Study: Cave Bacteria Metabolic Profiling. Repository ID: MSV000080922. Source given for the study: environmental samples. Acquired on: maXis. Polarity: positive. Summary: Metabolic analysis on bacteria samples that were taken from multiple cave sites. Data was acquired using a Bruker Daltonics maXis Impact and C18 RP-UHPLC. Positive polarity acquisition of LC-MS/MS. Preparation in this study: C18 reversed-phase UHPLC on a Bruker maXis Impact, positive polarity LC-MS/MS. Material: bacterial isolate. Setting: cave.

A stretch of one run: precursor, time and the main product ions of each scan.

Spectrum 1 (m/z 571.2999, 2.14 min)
86.0975; 5% / 110.0719; 4% / 116.0690; 5% / 120.0798; 4% / 129.1016; 6% / 133.0613; 5% / 147.0755; 5% / 183.1477; 10% / 185.0555; 9% / 187.1071; 50% / 187.1424; 4% / 188.1108; 4% / 197.1280; 8% / 199.1081; 5% / 213.0852; 11% / 213.1599; 5% / 215.1383; 45% / 216.1411; 4% / 217.1335; 4% / 225.1231; 4% / 227.1035; 6% / 230.1130; 100% / 231.1142; 9% / 240.0974; 6% / 243.1334; 25% / 244.1322; 7% / 258.1075; 12% / 268.0927; 22% / 269.0938; 5% / 286.1039; 17% / 329.1830; 5% / 357.1726; 4% / 367.1594; 6% / 368.1639; 4% / 428.2170; 4% / 569.2925; 5%

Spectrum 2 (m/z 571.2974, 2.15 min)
86.0972; 4% / 116.0697; 5% / 133.0598; 7% / 147.0768; 4% / 183.1468; 6% / 185.0547; 10% / 185.1639; 5% / 187.1073; 65% / 188.1111; 7% / 197.1272; 12% / 211.1433; 6% / 213.0867; 18% / 213.1574; 5% / 214.0922; 5% / 215.1385; 54% / 216.1415; 6% / 225.1225; 7% / 226.1172; 6% / 227.1044; 13% / 230.1132; 100% / 231.1158; 10% / 240.0973; 6% / 243.1345; 21% / 244.1322; 7% / 245.1225; 5% / 258.1074; 9% / 268.0924; 37% / 269.0956; 5% / 286.1031; 24% / 287.1052; 5% / 326.2073; 6% / 329.1827; 6% / 331.1591; 5% / 339.1646; 8% / 367.1622; 7% / 428.2094; 6%

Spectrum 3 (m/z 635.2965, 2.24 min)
116.0697; 15% / 120.0804; 8% / 129.1018; 11% / 130.0490; 8% / 136.0752; 22% / 147.0759; 15% / 171.1119; 7% / 173.1290; 13% / 181.0966; 43% / 195.1094; 8% / 199.1057; 7% / 201.1228; 10% / 203.1147; 8% / 209.0935; 9% / 215.1394; 48% / 217.1378; 8% / 229.1555; 12% / 241.0829; 7% / 244.1286; 68% / 244.1624; 17% / 245.0933; 15% / 245.1284; 8% / 267.1170; 33% / 275.0994; 8% / 288.1871; 9% / 292.1263; 27% / 293.1288; 10% / 310.1500; 7% / 326.1715; 9% / 328.1635; 18% / 341.1813; 100% / 342.1821; 23% / 391.2393; 10% / 392.1618; 29% / 421.1708; 13% / 571.3217; 11%

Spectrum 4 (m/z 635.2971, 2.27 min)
116.0697; 12% / 120.0814; 6% / 130.0499; 8% / 136.0763; 23% / 147.0756; 15% / 147.1147; 7% / 173.1284; 10% / 181.0957; 23% / 183.1496; 7% / 187.1078; 6% / 195.1148; 7% / 203.1150; 11% / 209.0917; 13% / 213.1223; 6% / 215.1383; 22% / 216.1454; 8% / 217.1173; 7% / 227.1101; 9% / 231.1044; 6% / 244.1288; 65% / 244.1641; 21% / 245.0945; 13% / 245.1324; 13% / 267.1142; 21% / 292.1305; 17% / 295.1115; 8% / 300.1387; 6% / 324.1530; 6% / 326.1728; 6% / 328.1631; 14% / 341.1810; 100% / 342.1834; 21% / 392.1620; 24% / 421.1725; 7% / 571.3185; 9% / 572.3340; 7%

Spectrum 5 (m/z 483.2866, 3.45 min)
86.0976; 6% / 98.0601; 6% / 101.0715; 4% / 126.0554; 7% / 126.0931; 5% / 155.0821; 6% / 167.1158; 5% / 169.1345; 5% / 171.1133; 4% / 183.1491; 28% / 184.1539; 5% / 195.1126; 10% / 199.1074; 4% / 211.1442; 33% / 212.1012; 7% / 212.1452; 7% / 213.0884; 4% / 215.1387; 100% / 216.1416; 12% / 217.1362; 4% / 229.1548; 7% / 230.1134; 7% / 280.2014; 4% / 294.1800; 9% / 308.1954; 20% / 312.1919; 6% / 313.1487; 4% / 316.1863; 4% / 337.2228; 4% / 365.2155; 3% / 391.2318; 11% / 392.2335; 4% / 409.2436; 12% / 422.2407; 4% / 426.2737; 9% / 440.2512; 4%

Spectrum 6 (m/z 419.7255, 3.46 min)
116.0706; 4% / 120.0802; 14% / 127.0862; 19% / 133.0613; 14% / 138.1273; 8% / 155.0820; 100% / 156.0841; 7% / 167.1174; 6% / 172.1107; 5% / 183.1492; 56% / 184.1522; 7% / 188.1438; 4% / 211.1436; 5% / 213.0869; 37% / 217.1333; 65% / 218.1360; 12% / 224.1371; 5% / 229.1342; 4% / 230.1132; 88% / 231.1156; 10% / 240.1705; 21% / 245.1278; 32% / 246.1307; 7% / 252.1346; 25% / 268.1651; 4% / 284.1372; 4% / 285.1958; 7% / 302.1487; 9% / 337.2230; 43% / 338.2239; 7% / 342.1799; 6% / 349.1843; 6% / 365.2167; 13% / 371.2072; 4% / 399.2023; 16% / 400.2028; 5%

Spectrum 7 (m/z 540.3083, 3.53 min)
86.0974; 8% / 116.0708; 3% / 126.0554; 4% / 126.0912; 5% / 141.1022; 10% / 155.1187; 17% / 167.1184; 4% / 169.1341; 4% / 171.1143; 3% / 183.1131; 13% / 183.1489; 17% / 187.1078; 10% / 195.1137; 10% / 200.1393; 64% / 201.1414; 7% / 211.1438; 14% / 212.1019; 4% / 215.1038; 3% / 215.1394; 100% / 216.1413; 14% / 228.1333; 10% / 230.1137; 6% / 294.1794; 5% / 308.1958; 15% / 312.1908; 6% / 316.1871; 5% / 325.1873; 3% / 365.2149; 4% / 391.2339; 8% / 409.2440; 10% / 410.2491; 3% / 422.2379; 3% / 426.2692; 5% / 440.2507; 4% / 519.2904; 3% / 537.3038; 9%

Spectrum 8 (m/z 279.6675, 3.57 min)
93.0705; 3% / 103.0540; 22% / 104.0596; 3% / 116.0691; 3% / 117.1016; 5% / 120.0804; 100% / 121.0835; 18% / 126.0531; 5% / 130.0652; 4% / 131.0491; 4% / 132.0703; 3% / 135.1086; 3% / 136.0533; 3% / 138.1313; 3% / 139.1267; 3% / 143.0721; 3% / 146.0618; 3% / 147.0361; 3% / 149.0601; 4% / 158.0594; 4% / 164.1148; 3% / 165.0741; 3% / 166.0866; 5% / 167.1165; 9% / 169.1330; 11% / 171.1488; 47% / 172.1517; 9% / 180.1027; 6% / 181.1019; 3% / 182.1179; 32% / 197.1272; 7% / 199.1446; 17% / 201.1237; 5% / 217.1299; 4% / 263.1396; 18% / 264.1413; 3%

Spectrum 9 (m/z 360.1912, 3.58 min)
86.0988; 15% / 103.0533; 13% / 104.0495; 11% / 110.0721; 19% / 112.1168; 12% / 116.0730; 17% / 120.0802; 20% / 129.0611; 10% / 130.0654; 29% / 131.0640; 14% / 155.0613; 10% / 163.0673; 10% / 169.0762; 100% / 170.0788; 11% / 174.1122; 12% / 181.0759; 13% / 182.0798; 10% / 183.1470; 10% / 184.0462; 10% / 185.0693; 17% / 192.1455; 12% / 195.1064; 14% / 207.0921; 13% / 213.0991; 11% / 234.1259; 10% / 235.1032; 15% / 249.1112; 17% / 251.1109; 11% / 263.1390; 29% / 273.1000; 13% / 286.0946; 16% / 297.1259; 10% / 313.1908; 10% / 314.1280; 19% / 327.1457; 11% / 360.1903; 11%

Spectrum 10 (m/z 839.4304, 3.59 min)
155.0813; 23% / 183.1502; 19% / 211.1442; 9% / 217.1339; 10% / 229.1544; 10% / 230.1125; 28% / 231.0981; 22% / 240.1698; 7% / 244.1283; 7% / 245.1288; 24% / 252.1353; 18% / 284.1232; 5% / 326.2054; 14% / 337.2232; 72% / 338.2253; 15% / 360.1924; 11% / 365.2173; 87% / 366.2217; 21% / 387.1861; 6% / 397.2090; 8% / 399.2003; 10% / 440.2516; 7% / 441.2345; 5% / 462.2713; 6% / 512.2900; 8% / 514.2838; 9% / 577.2946; 9% / 581.3425; 14% / 594.3231; 66% / 595.3112; 83% / 596.3126; 22% / 609.3382; 34% / 610.3433; 14% / 742.3857; 6% / 821.4196; 7% / 839.4383; 100%

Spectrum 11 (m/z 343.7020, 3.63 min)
84.0836; 10% / 98.0592; 7% / 98.0936; 7% / 110.0724; 23% / 112.0868; 71% / 113.0704; 21% / 116.0717; 10% / 120.0804; 40% / 127.0873; 17% / 129.0980; 8% / 140.0871; 8% / 146.0602; 7% / 155.0820; 25% / 156.0829; 14% / 157.1082; 24% / 169.1077; 100% / 169.1372; 9% / 170.1127; 12% / 172.1079; 8% / 183.1499; 13% / 186.1353; 51% / 197.1037; 29% / 198.1035; 10% / 199.1086; 10% / 207.1196; 8% / 214.1294; 88% / 215.1305; 8% / 217.1323; 27% / 224.1044; 8% / 229.1550; 32% / 249.1342; 9% / 274.1505; 9% / 295.1872; 9% / 300.1040; 8% / 310.1966; 10% / 311.1861; 12%

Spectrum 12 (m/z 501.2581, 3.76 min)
116.0706; 8% / 120.0803; 26% / 127.0864; 7% / 129.1033; 5% / 133.0606; 14% / 136.0754; 29% / 137.0779; 5% / 155.0814; 53% / 156.0832; 5% / 183.1495; 34% / 184.1511; 5% / 204.1387; 9% / 211.1421; 9% / 213.0875; 41% / 214.0901; 5% / 217.1331; 29% / 229.1543; 12% / 230.1136; 100% / 231.1151; 14% / 233.1288; 29% / 240.1681; 16% / 245.1286; 19% / 252.1349; 21% / 253.1369; 5% / 261.1237; 25% / 263.1351; 5% / 269.1599; 5% / 301.1906; 11% / 302.1514; 8% / 327.1417; 5% / 329.1847; 5% / 337.2219; 31% / 338.2264; 6% / 365.2165; 13% / 387.2009; 7% / 408.1915; 10%

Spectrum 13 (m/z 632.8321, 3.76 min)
116.0700; 4% / 120.0796; 5% / 130.0489; 7% / 147.0770; 26% / 155.0816; 15% / 183.1488; 17% / 184.1516; 5% / 211.1442; 7% / 213.0865; 5% / 217.1332; 16% / 218.1368; 4% / 227.1015; 10% / 229.1544; 17% / 230.1124; 5% / 230.1587; 8% / 240.1694; 5% / 244.1291; 100% / 245.1297; 28% / 246.1328; 6% / 252.1333; 13% / 263.1366; 10% / 282.1066; 7% / 300.1187; 8% / 337.2227; 26% / 338.2257; 6% / 360.1890; 9% / 365.2172; 20% / 366.2225; 4% / 383.2310; 6% / 384.2302; 5% / 385.2297; 6% / 395.1909; 7% / 399.2022; 4% / 413.2001; 5% / 609.3407; 7% / 629.3542; 7%

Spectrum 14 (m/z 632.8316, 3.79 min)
127.0874; 5% / 130.0517; 9% / 147.0768; 30% / 155.0816; 22% / 156.0825; 6% / 183.1485; 32% / 184.0747; 6% / 211.1437; 8% / 213.0862; 6% / 213.1224; 6% / 217.1323; 22% / 227.1029; 9% / 229.1549; 32% / 230.1146; 6% / 230.1557; 12% / 240.1699; 7% / 244.1289; 100% / 245.1293; 24% / 246.1321; 7% / 252.1347; 16% / 263.1363; 7% / 282.1084; 6% / 286.1740; 6% / 300.1167; 8% / 337.2223; 26% / 338.2234; 6% / 360.1898; 7% / 361.1936; 5% / 365.2194; 14% / 383.2302; 7% / 384.2303; 8% / 385.2264; 10% / 413.1996; 5% / 609.3373; 8% / 610.3456; 5% / 629.3507; 8%

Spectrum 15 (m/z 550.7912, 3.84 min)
116.0712; 5% / 120.0811; 6% / 127.0858; 5% / 133.0614; 9% / 136.0764; 30% / 137.0791; 4% / 155.0817; 33% / 156.0825; 3% / 183.1487; 33% / 184.1523; 6% / 211.1443; 6% / 213.0872; 22% / 215.1389; 7% / 217.1337; 21% / 218.1377; 4% / 229.1540; 7% / 230.1134; 100% / 231.1166; 9% / 235.1433; 16% / 236.1470; 4% / 240.1698; 7% / 245.1272; 19% / 246.1300; 4% / 252.1344; 16% / 253.1363; 5% / 261.1240; 3% / 263.1399; 10% / 302.1506; 4% / 326.2066; 5% / 337.2236; 43% / 338.2257; 9% / 360.1910; 6% / 365.2170; 24% / 366.2201; 7% / 399.2019; 6% / 512.2859; 4%

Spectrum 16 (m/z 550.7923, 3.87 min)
116.0704; 5% / 120.0805; 4% / 127.0860; 4% / 133.0604; 10% / 136.0761; 35% / 155.0812; 36% / 183.1493; 39% / 184.1521; 4% / 211.1424; 8% / 213.0870; 21% / 214.0895; 4% / 215.1388; 4% / 217.1328; 25% / 218.1364; 5% / 229.1554; 5% / 230.1137; 100% / 231.1153; 12% / 235.1435; 20% / 236.1473; 5% / 239.1743; 3% / 240.1704; 10% / 245.1278; 19% / 252.1341; 19% / 261.1229; 3% / 263.1378; 12% / 264.1424; 4% / 268.1657; 3% / 269.1595; 4% / 326.2044; 4% / 337.2232; 41% / 338.2263; 8% / 365.2174; 27% / 366.2184; 5% / 399.2034; 10% / 439.2888; 5% / 468.2604; 4%

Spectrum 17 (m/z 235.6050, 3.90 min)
84.0438; 4% / 84.0818; 10% / 95.0484; 2% / 102.0565; 2% / 110.0717; 3% / 122.0600; 3% / 122.0974; 2% / 140.0497; 25% / 141.0527; 7% / 146.0591; 3% / 152.0530; 2% / 157.0720; 5% / 165.1311; 2% / 166.0495; 3% / 167.0601; 100% / 168.0662; 15% / 169.0655; 3% / 185.0709; 49% / 186.0765; 4% / 186.1821; 3% / 187.0772; 2% / 194.0713; 3% / 195.0545; 8% / 196.0601; 3% / 212.0820; 5% / 213.0642; 7% / 223.0759; 4%

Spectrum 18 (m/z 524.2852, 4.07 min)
116.0707; 9% / 130.0656; 27% / 136.0770; 9% / 155.0600; 41% / 169.0761; 100% / 169.1329; 16% / 170.0783; 13% / 181.0966; 59% / 182.0944; 9% / 197.0694; 11% / 211.1436; 7% / 215.1380; 94% / 216.1426; 16% / 217.1331; 8% / 225.1395; 47% / 226.1451; 17% / 227.1542; 7% / 229.1565; 20% / 244.1285; 8% / 255.1344; 10% / 266.1263; 44% / 266.1590; 11% / 278.1512; 9% / 282.1594; 87% / 283.1613; 18% / 294.1205; 7% / 310.1541; 95% / 311.1577; 21% / 326.2056; 8% / 349.2260; 10% / 377.2122; 7% / 395.2273; 53% / 396.2267; 14% / 411.2004; 44% / 412.2112; 19% / 524.2823; 12%

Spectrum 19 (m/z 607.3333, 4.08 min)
86.0987; 6% / 127.0868; 6% / 133.0605; 7% / 136.0756; 19% / 155.0810; 26% / 167.0781; 5% / 183.1481; 35% / 185.1646; 27% / 211.1437; 11% / 213.0878; 16% / 213.1585; 19% / 215.1388; 5% / 217.1316; 14% / 218.1332; 8% / 224.1390; 5% / 229.1552; 9% / 230.1131; 100% / 231.1143; 9% / 233.1278; 6% / 240.1699; 8% / 244.1273; 5% / 245.1283; 13% / 252.1361; 11% / 261.1222; 6% / 263.1371; 5% / 302.1456; 5% / 337.2223; 33% / 338.2261; 6% / 359.2080; 5% / 360.1964; 5% / 365.2179; 18% / 366.2222; 6% / 399.2005; 11% / 408.1945; 6% / 473.2679; 5% / 594.3238; 6%

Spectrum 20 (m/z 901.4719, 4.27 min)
155.0813; 7% / 183.1488; 8% / 211.1419; 7% / 217.1346; 16% / 229.1542; 58% / 230.1101; 5% / 230.1571; 8% / 244.1262; 13% / 245.1291; 10% / 247.1441; 10% / 252.1315; 5% / 275.1372; 16% / 276.1414; 6% / 286.1748; 14% / 287.1773; 7% / 314.1702; 4% / 326.2061; 20% / 337.2241; 7% / 344.1784; 4% / 360.1878; 5% / 365.2204; 6% / 372.1848; 12% / 373.1927; 6% / 374.2070; 4% / 376.1911; 5% / 383.2282; 100% / 384.2275; 25% / 385.2287; 5% / 399.1993; 11% / 440.2434; 4% / 491.2198; 6% / 491.2626; 7% / 519.2609; 8% / 627.3500; 15% / 628.3528; 9% / 901.4782; 14%

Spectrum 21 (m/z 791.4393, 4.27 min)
116.0722; 5% / 147.0771; 12% / 155.0612; 5% / 169.1334; 17% / 183.1496; 7% / 211.1433; 13% / 213.1237; 6% / 215.1378; 6% / 225.1385; 8% / 227.1002; 9% / 229.1531; 11% / 230.1139; 5% / 231.1170; 5% / 233.1259; 5% / 244.1287; 100% / 245.1291; 12% / 263.1409; 5% / 284.1239; 7% / 324.2052; 30% / 325.2090; 7% / 326.2073; 11% / 352.1999; 73% / 353.2069; 18% / 353.2571; 5% / 354.1401; 5% / 354.2023; 5% / 392.2369; 4% / 415.2164; 15% / 440.2471; 16% / 441.2504; 6% / 449.2525; 15% / 450.2536; 8% / 520.3283; 5% / 548.3230; 19% / 549.3215; 7% / 791.4391; 14%

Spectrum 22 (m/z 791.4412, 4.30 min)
116.0723; 13% / 120.0797; 13% / 146.0620; 12% / 169.1334; 18% / 171.1125; 11% / 183.1473; 19% / 185.0983; 9% / 211.1414; 23% / 213.1219; 13% / 215.1373; 19% / 227.1047; 12% / 229.1536; 52% / 230.1142; 16% / 244.1281; 100% / 245.1323; 21% / 254.1293; 12% / 263.1317; 11% / 264.1344; 9% / 296.2018; 10% / 314.1547; 13% / 324.2094; 23% / 326.2065; 45% / 327.2138; 12% / 344.1745; 14% / 352.2013; 66% / 353.2012; 27% / 391.2355; 11% / 416.2260; 11% / 439.2936; 10% / 440.2473; 22% / 441.2468; 10% / 451.2007; 10% / 548.3161; 24% / 789.3609; 11% / 789.4468; 10% / 791.4332; 17%

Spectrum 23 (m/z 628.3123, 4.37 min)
110.0723; 23% / 116.0704; 28% / 129.1036; 11% / 130.0706; 10% / 157.1366; 8% / 169.1297; 8% / 183.1479; 100% / 187.1067; 12% / 189.0405; 11% / 201.1179; 10% / 207.0500; 10% / 211.1436; 91% / 212.1415; 9% / 215.1391; 9% / 217.1319; 12% / 229.1543; 59% / 230.1088; 12% / 230.1524; 14% / 244.1259; 20% / 246.1216; 9% / 263.1390; 14% / 273.1685; 8% / 274.1274; 62% / 275.1140; 51% / 276.1162; 16% / 302.1242; 53% / 303.1103; 37% / 304.1130; 9% / 308.1934; 9% / 315.1750; 9% / 326.2072; 31% / 337.2307; 12% / 360.1922; 15% / 399.1768; 24% / 400.1631; 21% / 625.0355; 11%

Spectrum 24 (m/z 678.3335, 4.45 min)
86.0974; 3% / 110.0726; 3% / 116.0698; 13% / 136.0733; 4% / 183.1485; 65% / 184.1517; 9% / 211.1437; 49% / 212.0631; 3% / 212.1466; 8% / 215.1389; 6% / 217.1334; 3% / 226.1190; 3% / 227.1174; 4% / 229.1541; 17% / 230.1148; 5% / 230.1565; 3% / 240.0520; 6% / 255.1143; 3% / 258.0621; 21% / 261.1218; 3% / 263.1363; 3% / 284.1325; 3% / 325.1395; 100% / 326.1421; 18% / 326.2068; 23% / 327.1493; 3% / 327.2044; 6% / 353.1355; 57% / 354.1368; 12% / 360.1889; 4% / 450.1868; 12% / 451.1917; 3% / 563.2663; 8% / 564.2731; 3% / 638.3370; 3% / 678.3250; 3%

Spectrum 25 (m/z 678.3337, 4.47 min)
110.0713; 2% / 116.0705; 16% / 117.0710; 2% / 130.0485; 2% / 183.1488; 66% / 184.1526; 13% / 197.1304; 2% / 211.1439; 58% / 212.1485; 7% / 217.1302; 3% / 227.1101; 3% / 229.1534; 17% / 230.1132; 3% / 230.1587; 3% / 240.0520; 6% / 241.0519; 2% / 244.1626; 2% / 258.0620; 22% / 259.0677; 4% / 263.1361; 3% / 325.1403; 100% / 326.1431; 18% / 326.2068; 27% / 327.1496; 2% / 327.2080; 5% / 353.1347; 53% / 354.1394; 16% / 355.1349; 3% / 360.1993; 2% / 450.1881; 10% / 451.1859; 3% / 535.2803; 2% / 563.2689; 5% / 564.2808; 3% / 678.3337; 4%

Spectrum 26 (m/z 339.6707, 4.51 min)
84.0782; 4% / 95.0237; 4% / 116.0711; 30% / 120.0786; 5% / 146.0338; 11% / 167.0601; 9% / 175.0616; 4% / 176.1136; 4% / 183.0982; 3% / 184.0634; 4% / 185.0692; 11% / 193.1339; 3% / 212.0584; 12% / 213.0643; 7% / 214.0666; 4% / 221.1396; 4% / 230.0640; 5% / 231.1231; 25% / 232.1238; 6% / 235.1422; 5% / 236.1484; 4% / 240.0513; 42% / 241.0515; 8% / 255.0923; 4% / 257.0777; 14% / 258.0622; 61% / 259.0650; 16% / 259.1173; 5% / 279.2074; 5% / 283.0958; 5% / 296.1025; 4% / 297.0627; 3% / 307.1328; 5% / 325.1391; 100% / 326.1414; 19% / 338.1212; 5%

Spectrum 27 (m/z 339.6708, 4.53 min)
95.0241; 11% / 110.0714; 5% / 113.0348; 5% / 116.0699; 18% / 120.0571; 4% / 140.0513; 4% / 146.0350; 8% / 163.0615; 6% / 167.0603; 49% / 168.0623; 4% / 185.0703; 50% / 186.0989; 5% / 195.0522; 7% / 212.0565; 12% / 212.0820; 7% / 213.0656; 19% / 214.0737; 7% / 229.0833; 4% / 230.0638; 6% / 231.1241; 14% / 235.1465; 6% / 240.0507; 32% / 241.0518; 5% / 255.0918; 5% / 257.0770; 16% / 258.0618; 72% / 259.0623; 14% / 269.0783; 4% / 283.0983; 5% / 296.1029; 22% / 297.0660; 4% / 307.1285; 4% / 324.0966; 4% / 325.1387; 100% / 326.1423; 15% / 338.1158; 4%

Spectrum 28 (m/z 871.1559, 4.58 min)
120.0796; 9% / 173.1309; 14% / 197.1284; 12% / 198.1326; 11% / 199.1082; 21% / 211.1447; 9% / 226.1160; 22% / 227.1007; 57% / 229.1150; 15% / 229.1544; 24% / 230.1129; 10% / 244.1304; 8% / 245.1232; 13% / 247.1256; 20% / 326.2092; 11% / 340.1624; 20% / 342.1826; 21% / 344.1802; 100% / 345.1863; 21% / 346.1925; 8% / 425.2519; 8% / 426.2329; 8% / 427.2690; 9% / 453.2445; 26% / 455.2612; 15% / 472.2412; 9% / 472.2850; 11% / 583.3206; 56% / 584.3311; 19% / 636.3511; 10% / 638.3508; 17% / 639.3543; 8% / 653.3549; 27% / 654.3668; 11% / 834.4712; 9% / 835.4827; 11%

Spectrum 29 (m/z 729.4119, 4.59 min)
120.0804; 24% / 136.0750; 23% / 171.0754; 30% / 183.1474; 55% / 195.1117; 28% / 199.1075; 48% / 200.1411; 99% / 208.1056; 34% / 211.1412; 74% / 227.1036; 31% / 228.1349; 44% / 229.1161; 39% / 229.1522; 100% / 230.1171; 42% / 230.1595; 28% / 244.1288; 26% / 245.1293; 36% / 263.1444; 26% / 264.1341; 23% / 308.1953; 23% / 326.1120; 39% / 326.2051; 23% / 327.2082; 27% / 341.1780; 23% / 342.1775; 39% / 344.1816; 54% / 345.1839; 37% / 346.1874; 26% / 360.1919; 40% / 374.1627; 40% / 402.1567; 40% / 427.2628; 27% / 472.2906; 42% / 583.3240; 64% / 620.3412; 31% / 638.3521; 28%

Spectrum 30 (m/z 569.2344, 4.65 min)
110.0723; 12% / 116.0702; 7% / 129.0978; 8% / 169.0795; 7% / 183.1528; 9% / 185.0731; 10% / 195.0539; 9% / 209.1243; 7% / 212.0821; 7% / 213.0691; 11% / 215.1404; 7% / 227.0992; 7% / 227.1189; 6% / 229.1533; 13% / 230.1169; 7% / 230.1553; 7% / 244.1321; 16% / 248.1219; 7% / 257.1357; 7% / 258.1226; 7% / 263.1385; 8% / 266.1282; 100% / 267.1292; 28% / 278.0932; 7% / 294.1223; 25% / 296.1026; 45% / 297.1016; 8% / 310.1569; 7% / 324.0976; 33% / 325.0993; 13% / 326.1018; 9% / 331.1140; 6% / 353.0894; 9% / 360.1939; 7% / 424.1927; 7% / 453.1364; 8%
